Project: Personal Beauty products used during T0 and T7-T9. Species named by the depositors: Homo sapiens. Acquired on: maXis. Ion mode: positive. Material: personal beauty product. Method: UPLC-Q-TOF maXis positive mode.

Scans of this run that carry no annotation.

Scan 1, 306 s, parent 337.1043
strong (>30%): 337.105 303.044 295.219 293.153 281.244 280.062 279.001 273.119 151.095 101.059

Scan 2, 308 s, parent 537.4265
strong (>30%): 537.424
medium (5-30%): 478.027 454.141 415.733 410.880 331.029 325.271 317.035 316.684 158.898

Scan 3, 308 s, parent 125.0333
strong (>30%): 125.032 106.944

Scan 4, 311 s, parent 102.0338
strong (>30%): 88.024 88.006 79.020

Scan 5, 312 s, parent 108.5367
strong (>30%): 98.014 96.009 95.011 89.960 87.005

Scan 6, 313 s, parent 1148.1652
strong (>30%): 227.161
medium (5-30%): 943.995 777.059 539.036 459.039 228.161 227.093 225.150 224.161 165.918

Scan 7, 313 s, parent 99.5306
strong (>30%): 97.029 88.023 79.015

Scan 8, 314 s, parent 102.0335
strong (>30%): 100.032 97.026 88.022 79.016
medium (5-30%): 91.024 84.959

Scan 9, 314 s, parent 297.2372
strong (>30%): 297.236 286.119 279.230 260.944 258.260 223.028 221.097 216.053 210.081 187.007

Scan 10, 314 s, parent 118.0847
strong (>30%): 118.088 91.053
medium (5-30%): 105.518

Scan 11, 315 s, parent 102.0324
strong (>30%): 99.895 91.027 88.023 85.002

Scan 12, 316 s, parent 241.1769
strong (>30%): 241.177
medium (5-30%): 223.028 219.185 218.156 205.206 201.181 176.956 147.117 143.999 123.080
